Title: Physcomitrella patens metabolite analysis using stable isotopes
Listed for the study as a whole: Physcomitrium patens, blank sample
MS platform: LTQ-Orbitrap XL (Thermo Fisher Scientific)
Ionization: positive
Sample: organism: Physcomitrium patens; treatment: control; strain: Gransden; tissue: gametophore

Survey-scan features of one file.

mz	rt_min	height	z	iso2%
378.202	21.48	4.8e4	1	-
189.127	21.48	2.6e4	-	-
455.191	21.48	2.3e4	-	-
388.160	21.52	1.4e5	1	-
350.208	21.52	1.4e5	1	-
739.117	21.52	8.4e4	1	9
1044.319	21.52	7.9e4	1	-
832.323	21.52	5.6e4	1	-
394.197	21.52	5.0e4	1	-
321.202	21.52	3.6e4	1	-
635.266	21.52	3.3e4	-	-
618.240	21.52	2.8e4	-	-
723.144	21.52	2.2e4	-	-
443.185	21.52	1.9e4	-	-
266.087	21.52	1.7e4	-	-
573.145	21.55	1.3e5	-	-
307.081	21.55	1.3e5	1	-
219.528	21.55	9.1e4	2	-
370.062	21.55	8.0e4	2	-
367.060	21.55	7.9e4	1	-
231.050	21.55	7.6e4	1	-
437.040	21.55	7.5e4	-	-
365.084	21.55	7.5e4	1	-
461.093	21.55	6.7e4	-	-
249.061	21.55	6.5e4	-	-
738.109	21.55	5.7e4	-	-
362.076	21.55	5.4e4	-	-
203.070	21.55	5.3e4	-	-
541.110	21.55	4.5e4	-	-
185.060	21.55	4.1e4	-	-
608.385	21.55	4.0e4	1	-
413.066	21.55	3.8e4	-	-
707.179	21.55	3.8e4	1	-
189.039	21.55	3.6e4	-	-
1081.211	21.55	3.6e4	1	15
397.022	21.55	3.4e4	1	-
709.155	21.55	3.4e4	1	-
396.014	21.55	3.3e4	-	-
127.039	21.55	3.1e4	-	-
478.067	21.55	3.1e4	1	-
1080.204	21.55	3.0e4	-	-
443.082	21.55	2.8e4	-	-
342.999	21.55	2.7e4	-	-
290.087	21.55	2.5e4	-	-
360.152	21.55	2.4e4	-	-
644.067	21.55	2.4e4	-	-
374.145	21.55	2.2e4	-	-
387.067	21.55	1.9e4	-	-
442.019	21.55	1.9e4	-	-
161.060	21.55	1.7e4	-	-
360.100	21.55	1.6e4	-	-
158.003	21.58	1.3e5	-	-
211.542	21.58	1.0e5	2	-
203.553	21.58	3.6e4	-	-
381.058	21.58	3.2e4	1	-
199.014	21.58	2.3e4	-	-
738.280	21.62	2.2e4	-	-
377.181	21.62	2.0e4	-	-
158.961	21.66	1.5e5	-	-
288.144	21.66	3.0e4	1	-
862.344	21.66	2.9e4	1	-
543.280	21.66	2.1e4	1	-
292.175	21.66	1.6e4	-	-
113.132	21.71	2.0e4	-	-
171.149	21.75	1.4e5	-	-
210.149	21.75	4.3e4	-	-
193.122	21.75	2.3e4	-	-
368.155	21.75	1.6e4	-	-
102.091	21.79	9.9e4	-	-
233.186	21.79	6.1e4	-	-
170.118	21.79	5.7e4	-	-
378.649	21.79	2.5e4	2	-
797.324	21.79	2.3e4	-	-
404.218	21.79	1.6e4	-	-
364.223	21.83	8.5e4	1	-
418.244	21.87	5.1e4	1	-
516.221	21.87	2.4e4	1	-
409.170	21.92	2.7e4	1	-
457.207	21.92	2.0e4	1	-
652.411	21.92	1.8e4	-	-
276.144	21.96	1.5e5	1	-
621.256	21.96	1.5e5	1	-
220.082	21.96	2.4e4	-	-
391.160	22.00	1.3e5	1	-
302.269	22.00	5.3e4	1	-
373.149	22.00	4.3e4	-	-
813.410	22.00	2.3e4	-	-
813.159	22.00	2.0e4	2	-
199.988	22.04	1.3e5	-	-
227.983	22.04	1.3e5	1	-
232.980	22.04	1.1e5	1	-
111.020	22.04	8.3e4	-	-
428.213	22.04	2.9e4	1	-
112.018	22.04	2.4e4	-	-
184.961	22.04	2.0e4	-	-
147.138	22.08	9.9e4	1	-
651.266	22.08	5.3e4	-	-
379.187	22.08	5.1e4	-	-
406.316	22.08	3.6e4	1	-
460.171	22.08	2.9e4	-	-
539.249	22.08	2.5e4	-	-
135.102	22.08	2.4e4	-	-
1147.440	22.08	2.3e4	2	-
1147.191	22.08	2.0e4	2	-
372.649	22.08	1.7e4	-	-
262.129	22.12	1.5e5	1	-
206.066	22.12	9.0e4	-	-
797.324	22.12	4.4e4	1	-
288.290	22.16	1.2e5	1	-
445.170	22.20	4.1e4	1	-
249.060	22.20	3.1e4	-	-
367.160	22.20	3.0e4	-	-
384.186	22.20	2.6e4	-	-
395.217	22.20	1.9e4	-	-
395.168	22.20	1.7e4	-	-
231.050	22.24	1.6e5	1	-
417.173	22.24	1.4e5	1	-
448.103	22.24	1.4e5	-	-
217.073	22.24	7.0e4	2	-
426.233	22.24	6.8e4	1	-
341.159	22.24	5.5e4	-	-
400.591	22.24	5.3e4	2	-
811.357	22.24	4.0e4	1	-
800.175	22.24	4.0e4	1	-
419.149	22.24	3.9e4	1	-
374.145	22.24	3.5e4	-	-
433.147	22.24	3.3e4	1	-
418.243	22.24	3.3e4	1	-
465.155	22.24	3.2e4	1	-
843.294	22.24	3.2e4	1	-
315.180	22.24	2.9e4	-	-
842.286	22.24	2.8e4	-	-
813.333	22.24	2.4e4	-	-
1200.585	22.24	2.2e4	-	-
129.127	22.24	1.8e4	-	-
439.155	22.24	1.8e4	-	-
225.059	22.24	1.7e4	-	-
102.091	22.28	1.1e5	-	-
377.188	22.28	2.4e4	-	-
653.282	22.28	2.0e4	1	-
1143.691	22.32	2.5e4	-	-
273.029	22.32	1.7e4	-	-
635.271	22.36	3.7e4	1	-
302.269	22.36	1.8e4	-	-
171.149	22.40	1.3e5	-	-
110.020	22.40	8.8e4	-	-
366.176	22.40	6.0e4	1	-
385.657	22.40	2.3e4	-	-
438.197	22.44	3.9e4	-	-
199.180	22.44	3.4e4	-	-
403.160	22.44	2.3e4	-	-
181.122	22.44	2.1e4	-	-
195.088	22.53	8.5e4	-	-
445.171	22.53	5.5e4	-	-
475.217	22.53	4.4e4	1	-
249.061	22.53	3.5e4	-	-
181.122	22.57	1.5e5	1	-
722.303	22.57	2.3e4	1	-
462.197	22.57	2.1e4	-	-
539.249	22.61	3.4e4	-	-
349.150	22.64	1.0e5	1	-
360.217	22.64	6.6e4	-	-
360.240	22.64	5.5e4	1	-
360.236	22.64	5.3e4	1	-
312.142	22.64	2.3e4	-	-
290.168	22.64	2.0e4	-	-
290.165	22.64	1.9e4	-	-
360.254	22.64	1.8e4	-	-
290.152	22.64	1.8e4	-	-
389.077	22.64	1.6e4	-	-
404.155	22.68	5.4e4	1	-
719.449	22.68	3.4e4	-	-
331.139	22.68	2.7e4	-	-
876.155	22.68	1.9e4	1	-
148.060	22.68	1.7e4	-	-
392.218	22.71	9.8e4	1	-
408.213	22.71	6.4e4	1	-
360.209	22.71	3.5e4	1	-
360.250	22.71	3.0e4	-	-
360.193	22.71	2.5e4	-	-
286.274	22.71	2.3e4	-	-
360.262	22.71	2.2e4	-	-
360.265	22.71	1.9e4	-	-
438.233	22.78	7.8e4	-	-
288.290	22.78	4.8e4	-	-
415.157	22.78	4.1e4	-	-
145.122	22.78	3.8e4	-	-
635.271	22.78	3.5e4	1	-
375.165	22.78	3.1e4	-	-
447.095	22.78	2.4e4	-	-
354.176	22.78	1.8e4	-	-
412.181	22.85	3.7e4	-	-
404.182	22.85	2.8e4	-	-
171.149	22.93	1.3e5	-	-
376.223	22.93	9.9e4	1	-
651.266	22.93	6.1e4	1	-
722.303	22.93	3.5e4	1	-
321.217	22.97	3.2e4	-	-
424.218	23.01	6.3e4	1	-
145.122	23.01	5.8e4	-	-
